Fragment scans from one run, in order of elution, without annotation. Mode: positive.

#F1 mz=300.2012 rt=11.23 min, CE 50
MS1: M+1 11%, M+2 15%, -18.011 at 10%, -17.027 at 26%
(51.1440 80)
(54.3849 76)
(54.8951 88)
(62.7253 88)
(99.7297 100)
(130.4735 89)
(180.7243 90)

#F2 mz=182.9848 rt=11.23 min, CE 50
(48.1166 80)
(63.4729 82)
(113.9637 100)
(121.2261 87)
(143.9670 86)
(159.0139 88)

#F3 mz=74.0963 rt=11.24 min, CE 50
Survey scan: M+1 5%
(46.0651 10)
(74.0964 100)

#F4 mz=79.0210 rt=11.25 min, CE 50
(63.9976 22)
(79.0211 100)

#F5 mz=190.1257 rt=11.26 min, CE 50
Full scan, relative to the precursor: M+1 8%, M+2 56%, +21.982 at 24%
(44.3013 100)
(47.1377 98)
(54.3475 81)
(86.5911 72)
(190.1276 88)

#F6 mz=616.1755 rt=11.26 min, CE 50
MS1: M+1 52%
(300.9027 27)
(497.1435 54)
(498.1493 69)
(557.1634 97)
(616.1761 100)

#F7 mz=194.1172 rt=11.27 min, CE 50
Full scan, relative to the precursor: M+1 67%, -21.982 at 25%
(58.0652 31)
(70.9516 6)
(107.0490 18)
(135.0440 100)
(194.1171 56)

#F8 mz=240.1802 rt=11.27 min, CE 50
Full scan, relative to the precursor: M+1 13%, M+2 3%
(57.3296 76)
(62.1363 84)
(98.0129 100)
(117.6994 95)

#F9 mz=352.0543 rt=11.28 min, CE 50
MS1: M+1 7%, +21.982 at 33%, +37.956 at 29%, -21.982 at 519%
(174.1360 78)
(212.7550 96)
(223.0124 100)
(295.6976 96)
(352.0536 84)

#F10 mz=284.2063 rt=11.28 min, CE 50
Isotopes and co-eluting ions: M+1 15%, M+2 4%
(88.4339 100)
(88.5696 99)
(148.9501 94)

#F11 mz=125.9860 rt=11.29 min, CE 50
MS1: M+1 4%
(45.9762 34)
(84.9600 39)
(108.0446 100)

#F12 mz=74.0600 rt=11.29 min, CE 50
(46.0651 100)
(74.0601 6)

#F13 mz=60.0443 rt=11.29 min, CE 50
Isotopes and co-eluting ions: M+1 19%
(42.0338 2)
(43.0178 34)
(60.0443 100)

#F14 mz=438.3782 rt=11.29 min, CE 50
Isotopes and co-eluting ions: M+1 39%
(53.4979 96)
(61.6325 89)
(65.6242 87)
(85.6676 86)
(94.9774 96)
(234.0893 100)
(390.3078 88)

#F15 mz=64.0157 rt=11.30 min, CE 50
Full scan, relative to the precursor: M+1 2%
(41.6160 100)
(42.0477 86)

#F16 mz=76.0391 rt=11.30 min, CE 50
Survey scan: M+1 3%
(47.4266 53)
(62.4288 59)
(70.0717 54)
(76.0394 100)

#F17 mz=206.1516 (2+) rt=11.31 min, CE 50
(58.0652 37)
(60.0810 18)
(64.3569 13)
(70.0651 15)
(81.5506 14)
(84.0810 37)
(86.5650 14)
(206.1519 100)
(231.6830 14)

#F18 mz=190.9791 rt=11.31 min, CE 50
(43.6939 83)
(51.2160 83)
(51.3100 99)
(52.9068 95)
(57.6428 100)
(64.9112 92)
(84.9169 84)

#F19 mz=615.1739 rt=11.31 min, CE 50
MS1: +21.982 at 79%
(93.4823 83)
(94.6212 100)
(106.4752 96)
(107.0436 85)
(135.4799 78)

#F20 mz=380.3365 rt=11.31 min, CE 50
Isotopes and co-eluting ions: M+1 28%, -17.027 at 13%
(53.8406 97)
(57.8018 100)
(66.2149 89)
(66.7002 81)
(68.7408 84)
(77.4577 82)
(142.3541 93)
(351.9189 91)

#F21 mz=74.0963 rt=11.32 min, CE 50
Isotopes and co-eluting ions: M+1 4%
(46.0651 10)
(74.0964 100)

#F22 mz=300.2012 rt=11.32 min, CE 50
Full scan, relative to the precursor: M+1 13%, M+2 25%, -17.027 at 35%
(162.7435 77)
(179.8831 100)

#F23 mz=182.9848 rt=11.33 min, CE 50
(57.4900 63)
(74.9090 71)
(85.5298 63)
(96.5706 63)
(103.1756 59)
(113.9634 100)

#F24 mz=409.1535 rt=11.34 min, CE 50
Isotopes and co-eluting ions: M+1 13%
(137.5344 83)
(360.5212 100)

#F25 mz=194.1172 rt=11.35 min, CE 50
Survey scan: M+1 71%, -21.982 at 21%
(58.0651 35)
(107.0493 19)
(135.0439 100)
(194.1171 52)

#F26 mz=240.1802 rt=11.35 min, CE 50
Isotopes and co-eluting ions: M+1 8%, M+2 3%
(50.3973 88)
(82.5218 74)
(105.4441 81)
(115.5924 82)
(116.9597 100)

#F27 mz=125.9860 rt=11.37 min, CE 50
(40.9323 40)
(84.9594 75)
(108.0442 100)

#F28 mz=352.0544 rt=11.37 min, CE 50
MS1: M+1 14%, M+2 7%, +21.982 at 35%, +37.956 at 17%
(118.1311 79)
(176.7826 88)
(189.1643 90)
(223.0095 97)
(345.1377 100)

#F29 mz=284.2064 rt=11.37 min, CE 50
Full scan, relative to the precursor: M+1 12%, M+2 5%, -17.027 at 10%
(53.4525 97)
(85.6077 100)
(120.1693 98)

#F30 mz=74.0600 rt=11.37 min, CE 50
(46.0650 100)
(74.0600 7)

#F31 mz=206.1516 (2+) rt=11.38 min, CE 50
(58.0651 27)
(60.0807 8)
(64.9510 3)
(70.0651 12)
(84.0807 35)
(128.1067 4)
(138.0918 3)
(184.1572 6)
(206.1520 100)
(241.1552 11)

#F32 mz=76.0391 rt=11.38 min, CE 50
(44.3484 63)
(48.2860 62)
(76.0394 100)

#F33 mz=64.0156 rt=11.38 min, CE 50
(42.0893 83)
(43.4494 85)
(45.2856 96)
(49.2838 84)
(49.7448 86)
(52.7056 84)
(59.4715 87)
(59.5294 91)
(59.7340 94)
(61.4244 100)

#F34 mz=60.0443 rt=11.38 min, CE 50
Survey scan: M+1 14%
(42.0338 2)
(43.0178 38)
(55.9277 1)
(60.0443 100)

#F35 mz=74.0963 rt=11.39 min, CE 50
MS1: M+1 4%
(46.0651 11)
(74.0964 100)

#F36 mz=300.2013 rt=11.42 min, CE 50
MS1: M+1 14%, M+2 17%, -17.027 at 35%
(58.8975 96)
(236.0662 100)

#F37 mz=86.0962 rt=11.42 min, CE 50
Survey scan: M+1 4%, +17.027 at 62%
(64.2193 27)
(86.0966 100)

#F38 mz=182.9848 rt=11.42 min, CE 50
(55.1211 86)
(70.8318 92)
(72.6562 100)
(86.0896 81)
(96.1891 87)

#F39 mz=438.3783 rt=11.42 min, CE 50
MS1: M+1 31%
(67.4996 81)
(80.8088 78)
(89.0596 86)
(94.6322 86)
(121.7454 79)
(161.5881 76)
(176.3995 100)
(220.1070 94)
(261.7842 81)

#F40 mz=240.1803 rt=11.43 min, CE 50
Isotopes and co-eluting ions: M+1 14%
(61.0119 94)
(73.6599 93)
(80.7683 100)
(109.9043 88)

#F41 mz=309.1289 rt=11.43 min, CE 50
(59.0492 52)
(76.0216 100)
(84.0443 68)
(95.0767 32)
(126.0558 55)
(138.0547 47)
(163.0231 30)
(211.9377 34)
(246.0396 30)

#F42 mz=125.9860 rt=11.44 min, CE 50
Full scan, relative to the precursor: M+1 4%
(40.5936 27)
(45.5902 29)
(49.0790 28)
(52.5555 35)
(79.2457 28)
(108.0445 100)
(111.3105 27)

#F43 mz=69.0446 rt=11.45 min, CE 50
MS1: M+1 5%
(60.4079 12)
(61.4528 12)
(69.0446 100)

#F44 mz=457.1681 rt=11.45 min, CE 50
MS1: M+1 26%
(63.1842 75)
(74.4910 74)
(84.6101 79)
(127.0329 74)
(139.3489 75)
(247.6055 83)
(251.0398 100)
(310.1133 94)

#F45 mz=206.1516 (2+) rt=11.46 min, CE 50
(58.0651 24)
(60.0806 7)
(70.0650 15)
(84.0807 31)
(128.1064 3)
(138.0914 3)
(183.1484 3)
(184.1575 4)
(206.1519 100)
(241.1547 9)

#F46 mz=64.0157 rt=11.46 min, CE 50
(42.5759 99)
(43.8199 100)

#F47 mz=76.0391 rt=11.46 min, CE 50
(40.2812 85)
(55.6525 89)
(76.0395 100)

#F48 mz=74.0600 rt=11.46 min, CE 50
(46.0651 100)
(74.0600 6)

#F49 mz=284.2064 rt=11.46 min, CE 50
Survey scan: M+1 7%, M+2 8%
(51.6798 100)
(60.1520 99)
(85.9803 92)
(92.0920 85)
(108.5766 95)
(145.1105 93)

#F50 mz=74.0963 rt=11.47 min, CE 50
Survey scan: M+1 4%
(46.0651 11)
(74.0964 100)

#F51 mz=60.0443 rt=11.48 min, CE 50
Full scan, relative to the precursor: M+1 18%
(42.0337 2)
(43.0178 33)
(60.0443 100)

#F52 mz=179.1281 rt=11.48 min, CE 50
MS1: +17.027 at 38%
(63.0839 70)
(70.0654 72)
(84.0809 100)
(90.5204 67)

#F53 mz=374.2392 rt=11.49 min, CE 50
(84.0804 87)
(168.0607 91)
(227.7671 97)
(346.1501 100)

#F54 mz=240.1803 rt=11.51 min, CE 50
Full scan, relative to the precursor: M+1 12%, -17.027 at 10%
(58.0655 79)
(78.1019 88)
(81.0353 75)
(110.0175 70)
(168.1267 100)

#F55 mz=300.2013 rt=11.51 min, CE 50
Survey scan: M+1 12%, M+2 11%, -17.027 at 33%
(93.4400 74)
(100.4499 100)
(108.4270 85)
(169.7947 76)
(193.2448 82)

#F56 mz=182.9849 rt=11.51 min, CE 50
(69.1089 92)
(72.8339 94)
(114.2299 100)

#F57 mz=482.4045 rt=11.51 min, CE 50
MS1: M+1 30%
(114.0852 100)
(288.3524 90)

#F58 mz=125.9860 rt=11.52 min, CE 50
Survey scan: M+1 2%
(44.4837 42)
(45.8568 41)
(50.1686 35)
(60.3580 33)
(64.3155 33)
(84.9597 40)
(108.0445 100)
(112.7194 36)
(113.6373 36)

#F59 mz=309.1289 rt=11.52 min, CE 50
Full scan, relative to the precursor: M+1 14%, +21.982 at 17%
(55.4500 86)
(55.9936 83)
(59.0493 100)
(94.1550 94)
(97.7615 86)
(99.4172 83)
(274.0785 97)

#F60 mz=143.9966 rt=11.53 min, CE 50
(72.0806 100)
(98.0604 29)

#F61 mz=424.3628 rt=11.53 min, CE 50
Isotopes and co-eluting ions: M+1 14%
(86.0953 98)
(89.0607 77)
(129.1338 100)
(131.1501 100)

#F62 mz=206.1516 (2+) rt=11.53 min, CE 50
(58.0651 35)
(60.0807 12)
(70.0651 21)
(84.0807 43)
(128.1070 5)
(138.0909 5)
(183.1487 4)
(184.1566 6)
(206.1519 100)
(241.1549 11)

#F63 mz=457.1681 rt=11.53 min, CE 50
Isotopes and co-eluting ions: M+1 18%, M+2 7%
(58.0650 66)
(60.0806 35)
(94.0787 27)
(127.0328 100)
(164.8344 31)
(251.0442 32)
(267.0364 40)
(310.1165 59)
(326.1108 39)
(349.3819 26)

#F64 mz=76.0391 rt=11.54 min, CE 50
(45.1937 49)
(57.9472 45)
(76.0393 100)

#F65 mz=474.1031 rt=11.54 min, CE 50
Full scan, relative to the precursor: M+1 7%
(53.9653 15)
(70.0784 18)
(84.0459 18)
(86.0968 37)
(147.1139 15)
(184.0735 100)
(215.1128 18)

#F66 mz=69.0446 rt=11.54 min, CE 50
(60.8760 12)
(64.8416 12)
(69.0446 100)

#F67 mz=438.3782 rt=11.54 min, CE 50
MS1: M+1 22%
(89.0598 74)
(89.3715 96)
(121.4740 82)
(151.7655 100)
(351.7590 84)
(405.3976 95)

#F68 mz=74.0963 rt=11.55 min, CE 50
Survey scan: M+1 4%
(46.0651 11)
(74.0964 100)

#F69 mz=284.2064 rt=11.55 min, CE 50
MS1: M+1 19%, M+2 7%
(93.9026 90)
(112.0392 100)
(171.0612 94)
(190.9077 96)

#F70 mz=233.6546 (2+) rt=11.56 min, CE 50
(50.3074 46)
(63.8805 46)
(70.0651 100)

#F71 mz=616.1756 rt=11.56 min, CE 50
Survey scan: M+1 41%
(122.9759 32)
(285.1946 31)
(308.1819 32)
(323.8651 31)
(497.1436 39)
(498.1503 67)
(557.1599 88)
(561.8577 34)
(589.9266 33)
(616.1798 100)

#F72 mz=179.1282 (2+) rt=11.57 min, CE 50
(67.0542 27)
(70.0652 30)
(84.0806 100)
(92.0783 25)
(147.6127 23)
(152.0713 25)
(179.1286 14)
(203.4685 13)
(228.1698 22)
(229.1546 14)

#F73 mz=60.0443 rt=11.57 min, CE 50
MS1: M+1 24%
(42.0337 2)
(43.0178 36)
(52.0011 1)
(53.4467 1)
(60.0444 100)

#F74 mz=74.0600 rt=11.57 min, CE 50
(46.0651 100)
(74.0602 7)

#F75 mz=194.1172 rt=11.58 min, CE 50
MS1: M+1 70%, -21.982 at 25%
(58.0652 26)
(107.0495 27)
(135.0440 100)
(144.1818 8)
(194.1180 57)

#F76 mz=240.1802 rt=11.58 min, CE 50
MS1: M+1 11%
(58.0651 100)
(70.6244 45)
(80.2737 56)
(92.5169 53)
(214.5125 52)
(231.5897 55)

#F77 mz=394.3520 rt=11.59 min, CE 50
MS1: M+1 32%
(82.2463 82)
(84.1822 96)
(136.4791 89)
(170.1787 95)
(318.7285 89)
(323.2592 100)

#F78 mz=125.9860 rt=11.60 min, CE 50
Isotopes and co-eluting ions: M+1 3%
(59.9683 36)
(72.0440 37)
(84.9598 43)
(85.9785 31)
(102.1109 31)
(108.0448 100)

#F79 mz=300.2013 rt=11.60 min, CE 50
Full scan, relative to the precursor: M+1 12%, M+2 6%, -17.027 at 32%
(89.0591 96)
(143.8419 100)
(152.2227 84)
(174.8226 81)
(292.4117 99)

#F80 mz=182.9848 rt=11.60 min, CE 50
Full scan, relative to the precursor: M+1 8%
(48.3078 80)
(50.7399 79)
(57.4017 94)
(63.3540 100)
(66.0373 91)
(75.6157 85)

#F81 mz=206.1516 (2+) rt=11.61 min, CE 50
(58.0651 34)
(60.0807 10)
(70.0651 18)
(84.0807 36)
(128.1069 3)
(138.0913 4)
(183.1495 4)
(184.1569 6)
(206.1519 100)
(241.1544 12)

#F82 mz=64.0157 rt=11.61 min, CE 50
(45.8946 100)

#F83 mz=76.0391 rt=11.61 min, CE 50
(52.1988 100)

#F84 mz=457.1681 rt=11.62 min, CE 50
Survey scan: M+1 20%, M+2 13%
(64.2387 71)
(66.4490 78)
(72.5375 71)
(103.8011 88)
(127.0329 76)
(251.0419 85)
(310.1180 100)

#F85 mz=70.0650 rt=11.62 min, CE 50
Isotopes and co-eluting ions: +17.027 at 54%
(65.8028 16)
(70.0650 100)

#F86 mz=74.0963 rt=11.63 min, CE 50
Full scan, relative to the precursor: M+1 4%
(46.0651 11)
(74.0964 100)

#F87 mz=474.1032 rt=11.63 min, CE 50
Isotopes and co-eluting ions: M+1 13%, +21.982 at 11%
(82.8886 26)
(86.0966 31)
(139.9868 28)
(162.8727 28)
(168.8221 24)
(184.0739 100)
(298.0076 29)

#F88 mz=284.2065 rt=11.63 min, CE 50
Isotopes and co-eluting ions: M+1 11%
(50.2921 88)
(88.7219 84)
(90.0957 94)
(99.4720 100)
(156.7582 98)
(235.2064 96)

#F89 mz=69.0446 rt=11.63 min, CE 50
(42.2328 11)
(42.9789 11)
(45.2933 11)
(69.0447 100)

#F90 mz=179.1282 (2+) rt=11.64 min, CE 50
(67.0541 21)
(70.0650 41)
(84.0807 100)
(85.0647 19)
(147.6121 27)
(152.0709 27)
(179.1289 49)
(183.1497 18)
(228.1711 39)
(229.1543 28)

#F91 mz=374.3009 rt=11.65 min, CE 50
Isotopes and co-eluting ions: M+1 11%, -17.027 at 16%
(142.0469 100)
(290.2155 90)

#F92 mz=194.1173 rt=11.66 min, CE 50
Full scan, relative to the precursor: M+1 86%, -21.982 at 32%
(58.0653 32)
(107.0494 31)
(135.0442 100)
(194.1165 64)

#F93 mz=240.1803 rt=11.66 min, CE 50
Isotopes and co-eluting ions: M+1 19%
(58.0652 100)
(89.0598 32)
(123.9051 35)

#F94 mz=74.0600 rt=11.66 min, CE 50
(46.0651 100)
(74.0603 7)

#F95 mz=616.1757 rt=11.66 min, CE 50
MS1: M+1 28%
(82.9380 35)
(153.1528 36)
(403.8221 35)
(497.1396 57)
(498.1553 62)
(557.1699 77)
(616.1741 100)

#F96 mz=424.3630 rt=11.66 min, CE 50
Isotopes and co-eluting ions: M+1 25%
(51.8209 84)
(58.4242 75)
(73.7447 68)
(78.2968 62)
(94.2738 65)
(95.4915 78)
(176.4492 71)
(186.5563 100)
(227.6946 71)
(371.8572 67)

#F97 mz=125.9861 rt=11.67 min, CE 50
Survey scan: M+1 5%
(77.9296 29)
(84.9597 74)
(108.0447 100)

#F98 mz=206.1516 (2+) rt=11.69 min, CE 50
(58.0651 28)
(59.0730 2)
(60.0807 8)
(70.0651 15)
(84.0807 29)
(128.1071 3)
(138.0914 4)
(184.1570 5)
(206.1520 100)
(241.1547 10)

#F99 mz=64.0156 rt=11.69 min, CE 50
(44.6769 100)
(50.5620 89)

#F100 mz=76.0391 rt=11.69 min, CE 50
(40.8904 60)
(47.7893 65)
(51.1026 57)
(54.6708 69)
(55.9955 56)
(61.5384 59)
(68.5203 51)
(76.0395 100)

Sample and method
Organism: Homo sapiens (uninfected)
MS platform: Thermo Orbitrap Exploris 240
This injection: material: red blood cells; treatment: vehicle (DMSO); time: 12 h; health: uninfected; chromatography: HILIC; Atlantis Premier BEH Z-HILIC (100 x 2.1mm, 1.7um)
Data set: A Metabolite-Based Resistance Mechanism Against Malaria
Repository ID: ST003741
